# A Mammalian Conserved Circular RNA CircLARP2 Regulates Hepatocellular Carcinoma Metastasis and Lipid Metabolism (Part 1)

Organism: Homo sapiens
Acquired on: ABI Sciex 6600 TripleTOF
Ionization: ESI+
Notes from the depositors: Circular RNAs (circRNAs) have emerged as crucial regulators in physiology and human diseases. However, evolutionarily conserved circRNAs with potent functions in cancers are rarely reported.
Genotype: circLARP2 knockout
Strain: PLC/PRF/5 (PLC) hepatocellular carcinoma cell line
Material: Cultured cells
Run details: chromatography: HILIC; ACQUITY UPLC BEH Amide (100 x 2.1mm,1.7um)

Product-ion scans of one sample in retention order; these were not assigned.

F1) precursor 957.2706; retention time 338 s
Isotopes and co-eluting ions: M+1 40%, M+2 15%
M/Z | Relative intensity
--- | ---
192.016 | 33
329.104 | 66
345.060 | 98
482.139 | 163
482.158 | 130
498.104 | 164
498.133 | 66
635.196 | 472
651.176 | 999
788.226 | 340
788.274 | 263
804.198 | 163
915.208 | 66
915.255 | 66

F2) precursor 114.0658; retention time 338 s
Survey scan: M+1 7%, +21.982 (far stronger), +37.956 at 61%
M/Z | Relative intensity
--- | ---
44.048 | 999

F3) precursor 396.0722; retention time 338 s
M/Z | Relative intensity
--- | ---
62.977 | 37
134.019 | 490
136.038 | 37
149.993 | 37
154.056 | 74
154.067 | 74
156.004 | 37
158.032 | 37
173.999 | 37
174.011 | 111
176.034 | 999
267.022 | 74
285.031 | 74
285.052 | 111

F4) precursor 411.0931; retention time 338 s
M/Z | Relative intensity
--- | ---
128.950 | 136
134.018 | 226
158.030 | 45
176.045 | 999
285.031 | 45
287.072 | 91
329.086 | 181
329.109 | 91

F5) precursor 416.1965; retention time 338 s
M/Z | Relative intensity
--- | ---
136.046 | 456
154.060 | 999
176.038 | 22
263.137 | 22

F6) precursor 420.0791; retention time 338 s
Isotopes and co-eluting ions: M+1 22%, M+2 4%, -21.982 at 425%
M/Z | Relative intensity
--- | ---
132.000 | 311
134.011 | 311
134.024 | 466
144.919 | 155
144.929 | 311
154.049 | 155
154.060 | 466
176.042 | 311
198.031 | 999
292.020 | 155
309.044 | 311
309.058 | 155

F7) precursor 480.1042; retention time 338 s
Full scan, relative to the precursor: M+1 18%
M/Z | Relative intensity
--- | ---
134.019 | 479
136.046 | 96
176.043 | 905
198.005 | 96
198.025 | 192
240.034 | 96
287.065 | 999
287.096 | 192
329.094 | 287
334.038 | 383
334.056 | 479
351.048 | 192
351.074 | 643
398.108 | 287

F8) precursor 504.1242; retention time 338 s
M/Z | Relative intensity
--- | ---
128.952 | 912
134.026 | 270
176.036 | 539
282.023 | 270
329.074 | 270
329.094 | 270
329.109 | 270
334.022 | 270
334.043 | 405
334.066 | 270
351.072 | 270
393.021 | 999
393.038 | 671
393.054 | 405

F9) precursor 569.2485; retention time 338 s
M/Z | Relative intensity
--- | ---
128.955 | 63
136.044 | 63
154.054 | 127
176.043 | 553
287.082 | 190
289.102 | 190
307.085 | 189
307.120 | 999
329.074 | 190
329.094 | 317
346.942 | 63
346.974 | 63
393.035 | 63
398.096 | 254

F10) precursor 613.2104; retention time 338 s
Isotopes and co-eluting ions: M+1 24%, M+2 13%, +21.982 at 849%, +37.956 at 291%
M/Z | Relative intensity
--- | ---
134.019 | 122
136.043 | 122
154.053 | 183
154.067 | 244
176.040 | 244
285.102 | 122
285.123 | 303
286.133 | 122
329.086 | 822
330.102 | 122
351.032 | 122
390.996 | 183
420.067 | 122
482.139 | 999

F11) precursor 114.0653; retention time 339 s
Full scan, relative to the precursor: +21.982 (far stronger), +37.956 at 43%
M/Z | Relative intensity
--- | ---
44.049 | 999

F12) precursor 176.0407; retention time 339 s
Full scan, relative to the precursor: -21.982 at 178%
M/Z | Relative intensity
--- | ---
62.982 | 999
86.995 | 999
94.041 | 500
134.019 | 749
143.007 | 500

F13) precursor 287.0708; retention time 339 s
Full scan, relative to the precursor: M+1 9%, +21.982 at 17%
M/Z | Relative intensity
--- | ---
62.982 | 70
86.994 | 94
134.014 | 999
136.047 | 70
137.047 | 28
138.053 | 56
143.013 | 42
158.025 | 202
176.042 | 849

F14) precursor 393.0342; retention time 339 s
M/Z | Relative intensity
--- | ---
128.957 | 999
134.013 | 59
176.038 | 118
238.028 | 59

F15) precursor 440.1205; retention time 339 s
M/Z | Relative intensity
--- | ---
86.991 | 27
134.021 | 95
158.028 | 27
174.006 | 27
176.036 | 999
177.046 | 40
178.035 | 27
285.033 | 40
285.047 | 27
287.072 | 53
329.084 | 428

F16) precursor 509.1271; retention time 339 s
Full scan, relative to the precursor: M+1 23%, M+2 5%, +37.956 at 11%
M/Z | Relative intensity
--- | ---
128.949 | 79
128.963 | 79
134.013 | 158
136.052 | 79
176.038 | 395
245.036 | 79
287.065 | 999
315.969 | 79
334.056 | 79
356.073 | 79
356.092 | 79
398.082 | 395
398.119 | 237

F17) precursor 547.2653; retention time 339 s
M/Z | Relative intensity
--- | ---
128.946 | 28
132.079 | 83
134.019 | 28
136.044 | 55
154.061 | 999
176.043 | 28
285.130 | 387
307.100 | 28
329.071 | 28
393.043 | 28
394.036 | 55
398.082 | 28
436.048 | 28

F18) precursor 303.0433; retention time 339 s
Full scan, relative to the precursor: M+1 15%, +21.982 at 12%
M/Z | Relative intensity
--- | ---
134.014 | 500
149.986 | 500
176.043 | 500
192.016 | 999

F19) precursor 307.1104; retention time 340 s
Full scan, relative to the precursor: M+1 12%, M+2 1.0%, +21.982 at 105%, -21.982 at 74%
M/Z | Relative intensity
--- | ---
86.995 | 90
134.019 | 999
136.046 | 99
143.017 | 28
158.027 | 198
176.042 | 979

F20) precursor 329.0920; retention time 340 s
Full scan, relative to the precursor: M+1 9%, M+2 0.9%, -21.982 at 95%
M/Z | Relative intensity
--- | ---
62.979 | 32
86.993 | 64
134.016 | 558
158.027 | 90
176.042 | 999

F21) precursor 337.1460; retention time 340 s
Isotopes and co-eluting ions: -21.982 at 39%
M/Z | Relative intensity
--- | ---
86.993 | 109
125.022 | 999
134.021 | 436
166.972 | 109
166.986 | 109
176.047 | 789
184.095 | 706
206.050 | 109

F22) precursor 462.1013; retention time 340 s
M/Z | Relative intensity
--- | ---
86.989 | 93
128.955 | 999
134.023 | 641
144.922 | 93
154.058 | 93
176.032 | 279
176.043 | 186
177.037 | 186
198.021 | 186
216.021 | 186
298.030 | 186
334.053 | 186
351.011 | 186
351.056 | 186

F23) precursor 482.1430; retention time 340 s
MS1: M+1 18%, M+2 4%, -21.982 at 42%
M/Z | Relative intensity
--- | ---
134.014 | 47
136.054 | 31
154.058 | 101
176.042 | 999
285.128 | 31
287.063 | 47
307.098 | 31
309.034 | 31
309.071 | 31
311.080 | 47
328.065 | 31
329.092 | 983
393.041 | 31
482.139 | 31

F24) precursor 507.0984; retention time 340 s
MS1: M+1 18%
M/Z | Relative intensity
--- | ---
128.950 | 666
134.014 | 666
144.914 | 333
176.032 | 333
245.052 | 666
285.031 | 999
285.045 | 333
285.057 | 666
287.077 | 333
329.066 | 333
329.087 | 666

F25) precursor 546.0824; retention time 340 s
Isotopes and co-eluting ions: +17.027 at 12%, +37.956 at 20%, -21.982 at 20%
M/Z | Relative intensity
--- | ---
128.952 | 999
128.962 | 161
176.040 | 161
279.974 | 323
282.000 | 161
321.970 | 161
373.043 | 161
373.067 | 161
373.078 | 161
391.007 | 161
393.015 | 161
393.041 | 323
435.042 | 960
435.069 | 323

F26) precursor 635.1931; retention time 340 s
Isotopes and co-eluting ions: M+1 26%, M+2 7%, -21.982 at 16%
M/Z | Relative intensity
--- | ---
134.014 | 72
134.028 | 72
176.047 | 143
192.005 | 36
285.128 | 36
287.063 | 36
307.115 | 36
329.089 | 999
330.092 | 36
351.022 | 107
440.107 | 72
460.164 | 72
482.139 | 667
573.138 | 72

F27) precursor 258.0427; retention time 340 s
M/Z | Relative intensity
--- | ---
62.979 | 132
86.994 | 198
97.025 | 132
97.031 | 66
127.998 | 66
134.014 | 999
143.003 | 132
158.027 | 198
169.043 | 66
169.057 | 66
176.038 | 609

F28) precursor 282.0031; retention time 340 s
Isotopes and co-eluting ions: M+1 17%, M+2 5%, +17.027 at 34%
M/Z | Relative intensity
--- | ---
84.963 | 97
128.955 | 999

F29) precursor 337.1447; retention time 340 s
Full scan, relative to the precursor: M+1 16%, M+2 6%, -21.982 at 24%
M/Z | Relative intensity
--- | ---
86.987 | 81
87.001 | 81
125.019 | 999
134.014 | 244
134.024 | 81
176.042 | 621
184.013 | 81
184.097 | 514
226.038 | 163

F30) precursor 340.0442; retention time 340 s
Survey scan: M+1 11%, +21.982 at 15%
M/Z | Relative intensity
--- | ---
134.023 | 591
144.922 | 118
158.028 | 118
176.036 | 999

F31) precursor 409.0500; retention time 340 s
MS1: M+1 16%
M/Z | Relative intensity
--- | ---
128.947 | 209
134.014 | 999
134.034 | 207
144.925 | 278
144.936 | 139
198.017 | 278
198.035 | 70
245.034 | 139
245.050 | 139
254.010 | 70
309.044 | 70
309.058 | 209

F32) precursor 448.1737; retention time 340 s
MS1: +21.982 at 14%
M/Z | Relative intensity
--- | ---
125.020 | 296
128.949 | 395
134.019 | 197
176.038 | 649
184.089 | 628
184.100 | 999
198.017 | 99
226.038 | 197
303.983 | 99
303.995 | 99
337.145 | 99

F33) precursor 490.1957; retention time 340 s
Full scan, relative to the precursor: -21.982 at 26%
M/Z | Relative intensity
--- | ---
125.017 | 395
128.954 | 263
134.021 | 132
176.034 | 395
176.043 | 263
184.097 | 999
234.923 | 132
287.068 | 132
300.059 | 263
329.079 | 395
379.016 | 263

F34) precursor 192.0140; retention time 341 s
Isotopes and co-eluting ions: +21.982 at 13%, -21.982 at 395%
M/Z | Relative intensity
--- | ---
134.076 | 999

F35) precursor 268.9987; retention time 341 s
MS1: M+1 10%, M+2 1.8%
M/Z | Relative intensity
--- | ---
104.992 | 999

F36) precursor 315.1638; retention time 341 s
M/Z | Relative intensity
--- | ---
104.983 | 83
125.025 | 999
134.010 | 83
141.979 | 83
162.028 | 83
162.035 | 83
176.034 | 167
184.093 | 417
233.075 | 83
234.908 | 83

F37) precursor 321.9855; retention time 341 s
M/Z | Relative intensity
--- | ---
125.019 | 88
128.954 | 999
158.016 | 88
198.013 | 88

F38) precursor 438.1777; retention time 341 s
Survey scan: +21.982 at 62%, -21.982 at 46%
M/Z | Relative intensity
--- | ---
125.012 | 71
128.946 | 141
134.019 | 212
141.984 | 71
176.038 | 999
184.093 | 71
198.023 | 212
239.003 | 212
244.935 | 71
245.052 | 141
253.008 | 141
287.945 | 141
326.022 | 141
350.017 | 141

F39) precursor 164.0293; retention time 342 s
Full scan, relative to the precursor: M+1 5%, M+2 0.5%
M/Z | Relative intensity
--- | ---
43.015 | 33
43.020 | 65
44.022 | 33
44.046 | 33
57.031 | 65
60.085 | 238
61.083 | 65
62.982 | 999
85.030 | 65
87.033 | 65
102.095 | 98
104.044 | 65
105.050 | 131
120.003 | 65

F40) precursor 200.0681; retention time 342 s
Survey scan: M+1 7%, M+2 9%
M/Z | Relative intensity
--- | ---
98.977 | 999

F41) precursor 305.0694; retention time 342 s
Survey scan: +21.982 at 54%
M/Z | Relative intensity
--- | ---
62.982 | 118
120.001 | 591
164.025 | 999

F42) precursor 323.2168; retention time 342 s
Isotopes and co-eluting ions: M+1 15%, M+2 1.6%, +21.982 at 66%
M/Z | Relative intensity
--- | ---
60.084 | 33
102.087 | 33
103.034 | 33
125.020 | 33
162.110 | 999

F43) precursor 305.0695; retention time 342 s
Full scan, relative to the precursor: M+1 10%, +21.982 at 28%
M/Z | Relative intensity
--- | ---
62.983 | 120
120.005 | 518
164.027 | 999

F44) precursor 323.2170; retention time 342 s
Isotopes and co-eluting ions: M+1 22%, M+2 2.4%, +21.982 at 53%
M/Z | Relative intensity
--- | ---
60.084 | 39
85.029 | 39
102.087 | 39
103.035 | 59
103.043 | 39
125.019 | 39
162.111 | 999

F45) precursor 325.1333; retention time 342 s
M/Z | Relative intensity
--- | ---
120.008 | 225
125.017 | 999
162.109 | 112
163.110 | 112
164.022 | 225
184.007 | 225
184.015 | 112
184.080 | 225
184.095 | 806

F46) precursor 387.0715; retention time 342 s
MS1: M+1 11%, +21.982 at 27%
M/Z | Relative intensity
--- | ---
62.978 | 80
120.003 | 260
141.987 | 27
164.034 | 999
183.996 | 27
184.011 | 27
238.984 | 27
238.999 | 27
239.012 | 27
261.037 | 27
305.055 | 27
305.082 | 53

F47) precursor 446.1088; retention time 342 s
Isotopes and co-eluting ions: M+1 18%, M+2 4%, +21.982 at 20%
M/Z | Relative intensity
--- | ---
120.003 | 66
164.031 | 999
305.072 | 178
446.112 | 28

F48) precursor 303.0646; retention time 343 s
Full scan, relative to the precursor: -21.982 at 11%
M/Z | Relative intensity
--- | ---
120.000 | 666
120.006 | 666
145.004 | 999
162.016 | 333
162.027 | 666
164.031 | 333

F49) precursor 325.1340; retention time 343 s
M/Z | Relative intensity
--- | ---
120.011 | 63
125.027 | 999
162.112 | 63
164.014 | 63
164.031 | 63
164.117 | 125
184.004 | 63
184.089 | 484

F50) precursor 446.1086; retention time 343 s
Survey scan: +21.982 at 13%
M/Z | Relative intensity
--- | ---
120.000 | 78
164.027 | 999
305.067 | 198

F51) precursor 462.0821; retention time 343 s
M/Z | Relative intensity
--- | ---
73.041 | 45
119.994 | 45
135.976 | 45
164.029 | 223
180.000 | 999
305.062 | 89
305.080 | 89
321.033 | 89
321.056 | 45
329.980 | 45
330.003 | 45
341.011 | 45

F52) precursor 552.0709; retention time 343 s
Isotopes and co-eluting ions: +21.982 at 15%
M/Z | Relative intensity
--- | ---
128.943 | 200
164.036 | 400
184.089 | 200
304.999 | 400
305.016 | 200
349.024 | 999
401.992 | 400
402.023 | 599
411.025 | 799
411.045 | 999
446.029 | 599
446.080 | 400
490.053 | 400
490.071 | 999

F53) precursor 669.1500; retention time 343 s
M/Z | Relative intensity
--- | ---
164.029 | 158
305.060 | 158
305.087 | 95
387.063 | 271
411.039 | 63
424.066 | 95
446.106 | 999
468.081 | 63
565.080 | 95
565.117 | 95
587.151 | 167
587.195 | 63
609.076 | 63
609.117 | 127

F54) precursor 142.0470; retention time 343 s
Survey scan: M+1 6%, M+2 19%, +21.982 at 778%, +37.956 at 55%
M/Z | Relative intensity
--- | ---
62.982 | 999

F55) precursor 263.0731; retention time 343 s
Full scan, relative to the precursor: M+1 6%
M/Z | Relative intensity
--- | ---
44.045 | 46
90.052 | 555
132.078 | 999
204.103 | 31
263.073 | 77

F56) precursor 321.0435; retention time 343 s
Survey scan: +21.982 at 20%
M/Z | Relative intensity
--- | ---
119.995 | 137
120.008 | 273
135.976 | 410
164.027 | 273
164.038 | 410
180.004 | 999

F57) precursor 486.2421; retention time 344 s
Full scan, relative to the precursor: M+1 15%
M/Z | Relative intensity
--- | ---
125.022 | 157
164.038 | 236
184.091 | 999
308.116 | 79
325.128 | 157
325.148 | 79
345.197 | 79
353.969 | 79

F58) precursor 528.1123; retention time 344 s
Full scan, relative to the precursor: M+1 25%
M/Z | Relative intensity
--- | ---
164.029 | 693
261.049 | 121
305.060 | 999
336.014 | 121
387.080 | 364
387.094 | 121
402.069 | 121
424.078 | 243
446.068 | 121
446.115 | 953
446.154 | 121
468.079 | 121

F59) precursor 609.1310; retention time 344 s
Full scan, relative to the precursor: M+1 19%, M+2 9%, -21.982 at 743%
M/Z | Relative intensity
--- | ---
327.066 | 536
336.003 | 536
336.037 | 357
380.029 | 357
380.043 | 536
424.040 | 357
424.063 | 714
433.000 | 357
468.088 | 999
468.112 | 710
477.032 | 536
521.083 | 714
565.087 | 536
565.117 | 536

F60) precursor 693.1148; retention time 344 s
M/Z | Relative intensity
--- | ---
142.052 | 333
164.033 | 999
305.068 | 666
349.053 | 333
402.060 | 333
411.030 | 666
446.068 | 333
446.124 | 999
446.139 | 333
490.044 | 333
543.049 | 666
543.081 | 666
587.080 | 666
631.085 | 666

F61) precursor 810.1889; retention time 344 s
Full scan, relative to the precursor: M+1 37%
M/Z | Relative intensity
--- | ---
446.110 | 901
528.122 | 351
528.141 | 234
587.107 | 234
587.144 | 999
587.168 | 682
609.142 | 234
669.106 | 234
669.132 | 468
669.146 | 234
669.179 | 234
728.214 | 581
750.151 | 927
810.196 | 468

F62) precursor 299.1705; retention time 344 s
M/Z | Relative intensity
--- | ---
73.032 | 500
95.055 | 500
96.078 | 250
123.084 | 250
133.075 | 500
150.100 | 999
153.976 | 999
167.128 | 749
199.049 | 250
210.998 | 500

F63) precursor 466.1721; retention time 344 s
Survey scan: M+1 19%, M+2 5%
M/Z | Relative intensity
--- | ---
125.022 | 518
136.043 | 99
154.058 | 183
154.067 | 25
164.029 | 99
164.036 | 25
184.091 | 999
288.040 | 49
305.077 | 49
305.090 | 25
325.125 | 25
335.082 | 49
335.113 | 25

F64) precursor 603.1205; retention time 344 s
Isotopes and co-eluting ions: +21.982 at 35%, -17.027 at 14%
M/Z | Relative intensity
--- | ---
119.997 | 100
164.027 | 200
164.034 | 200
179.990 | 300
179.998 | 400
184.093 | 100
277.025 | 100
305.058 | 400
305.092 | 300
321.058 | 500
446.124 | 999
446.151 | 198
462.066 | 841
462.096 | 498

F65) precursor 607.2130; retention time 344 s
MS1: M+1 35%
M/Z | Relative intensity
--- | ---
125.017 | 320
142.044 | 107
162.105 | 214
164.033 | 427
164.040 | 107
184.091 | 976
288.029 | 107
305.055 | 214
325.133 | 999
347.103 | 107
397.097 | 107
429.082 | 427
446.110 | 427
466.159 | 214

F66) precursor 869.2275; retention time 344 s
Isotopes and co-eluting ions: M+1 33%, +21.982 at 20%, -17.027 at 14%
M/Z | Relative intensity
--- | ---
164.031 | 24
179.998 | 24
305.058 | 24
305.077 | 24
446.113 | 160
446.166 | 48
587.083 | 48
587.151 | 440
728.168 | 221
750.154 | 166
750.178 | 182
750.204 | 72
750.216 | 48
869.223 | 999

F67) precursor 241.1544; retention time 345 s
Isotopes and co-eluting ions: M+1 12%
M/Z | Relative intensity
--- | ---
58.064 | 999
70.062 | 333
84.080 | 999
98.972 | 333
128.097 | 333
128.108 | 999
196.096 | 999

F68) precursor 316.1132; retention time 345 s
M/Z | Relative intensity
--- | ---
138.065 | 333
166.058 | 999
184.065 | 333

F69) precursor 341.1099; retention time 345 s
M/Z | Relative intensity
--- | ---
90.037 | 500
125.019 | 500
141.001 | 999
184.091 | 500
200.062 | 999
200.073 | 999
295.071 | 500

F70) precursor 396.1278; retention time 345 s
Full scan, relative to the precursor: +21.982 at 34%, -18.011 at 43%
M/Z | Relative intensity
--- | ---
113.983 | 112
164.034 | 112
173.033 | 112
184.097 | 112
189.014 | 999
233.045 | 112

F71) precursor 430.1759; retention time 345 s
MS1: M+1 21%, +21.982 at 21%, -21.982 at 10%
M/Z | Relative intensity
--- | ---
72.076 | 98
128.036 | 197
164.024 | 98
164.036 | 197
226.066 | 295
227.092 | 197
244.059 | 98
331.107 | 295
331.138 | 197
342.139 | 98
430.174 | 999

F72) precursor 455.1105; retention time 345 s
M/Z | Relative intensity
--- | ---
164.029 | 207
173.025 | 999
314.070 | 352

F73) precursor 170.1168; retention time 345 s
M/Z | Relative intensity
--- | ---
68.051 | 58
79.050 | 58
83.059 | 173
84.080 | 58
96.061 | 58
100.078 | 58
124.091 | 173
128.067 | 173
128.078 | 58
170.117 | 999

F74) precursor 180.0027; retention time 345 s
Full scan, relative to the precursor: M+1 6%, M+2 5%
M/Z | Relative intensity
--- | ---
78.954 | 999
134.070 | 999

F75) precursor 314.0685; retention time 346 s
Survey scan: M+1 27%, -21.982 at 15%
M/Z | Relative intensity
--- | ---
164.022 | 69
164.033 | 69
172.501 | 69
173.025 | 999

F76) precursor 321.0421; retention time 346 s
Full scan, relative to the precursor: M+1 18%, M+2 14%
M/Z | Relative intensity
--- | ---
102.053 | 200
135.966 | 200
164.018 | 200
179.998 | 999
205.976 | 200

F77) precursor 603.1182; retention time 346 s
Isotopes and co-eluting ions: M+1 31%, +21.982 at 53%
M/Z | Relative intensity
--- | ---
164.027 | 250
180.002 | 416
305.073 | 333
321.028 | 250
321.064 | 83
402.094 | 83
440.020 | 83
446.113 | 999
446.139 | 165
462.100 | 678
462.203 | 83
484.015 | 83
484.071 | 166
603.116 | 166

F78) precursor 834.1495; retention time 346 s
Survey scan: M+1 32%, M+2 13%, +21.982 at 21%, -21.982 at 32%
M/Z | Relative intensity
--- | ---
164.029 | 72
411.028 | 72
446.110 | 72
552.069 | 144
552.085 | 72
631.100 | 217
693.112 | 144
715.066 | 144
715.160 | 144
728.112 | 217
772.113 | 215
772.148 | 359
774.594 | 144
834.154 | 999

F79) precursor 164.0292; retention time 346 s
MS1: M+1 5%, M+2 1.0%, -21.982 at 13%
M/Z | Relative intensity
--- | ---
43.020 | 36
56.048 | 71
58.065 | 36
60.084 | 36
62.981 | 999
74.059 | 53
85.029 | 36
87.036 | 71
120.003 | 53

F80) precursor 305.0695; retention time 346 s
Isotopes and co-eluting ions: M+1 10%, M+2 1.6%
M/Z | Relative intensity
--- | ---
62.980 | 172
120.002 | 387
164.033 | 999

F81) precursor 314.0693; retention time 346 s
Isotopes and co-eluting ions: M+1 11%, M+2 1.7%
M/Z | Relative intensity
--- | ---
120.002 | 42
164.024 | 125
173.035 | 999

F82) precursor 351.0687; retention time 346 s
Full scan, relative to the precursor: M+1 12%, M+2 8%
M/Z | Relative intensity
--- | ---
104.991 | 500
335.074 | 999
335.095 | 999

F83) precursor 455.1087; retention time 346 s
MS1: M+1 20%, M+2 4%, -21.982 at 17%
M/Z | Relative intensity
--- | ---
120.000 | 23
164.027 | 171
173.027 | 999
270.050 | 23
314.062 | 239
314.092 | 102
455.115 | 34

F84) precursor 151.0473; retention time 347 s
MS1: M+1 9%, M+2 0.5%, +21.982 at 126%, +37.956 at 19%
M/Z | Relative intensity
--- | ---
56.045 | 999

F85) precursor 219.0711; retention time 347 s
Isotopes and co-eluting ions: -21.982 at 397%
M/Z | Relative intensity
--- | ---
62.977 | 999
72.078 | 999
84.078 | 999

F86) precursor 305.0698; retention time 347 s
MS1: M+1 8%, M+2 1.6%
M/Z | Relative intensity
--- | ---
62.980 | 145
120.003 | 392
164.025 | 999

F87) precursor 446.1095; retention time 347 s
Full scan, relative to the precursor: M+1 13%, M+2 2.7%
M/Z | Relative intensity
--- | ---
120.003 | 60
164.029 | 999
305.070 | 187

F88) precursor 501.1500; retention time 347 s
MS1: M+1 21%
M/Z | Relative intensity
--- | ---
119.995 | 118
164.031 | 685
188.997 | 118
189.010 | 118
189.020 | 59
219.073 | 999
261.028 | 59
305.055 | 118
305.068 | 59
316.092 | 118
360.092 | 177
360.111 | 634
501.149 | 118

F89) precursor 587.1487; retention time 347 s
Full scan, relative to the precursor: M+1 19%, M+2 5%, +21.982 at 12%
M/Z | Relative intensity
--- | ---
164.031 | 163
305.070 | 267
402.080 | 24
446.110 | 999
587.151 | 35

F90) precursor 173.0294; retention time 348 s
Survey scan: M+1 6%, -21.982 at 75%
M/Z | Relative intensity
--- | ---
173.033 | 999

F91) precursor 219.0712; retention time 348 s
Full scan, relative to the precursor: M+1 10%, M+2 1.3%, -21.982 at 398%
M/Z | Relative intensity
--- | ---
62.977 | 999
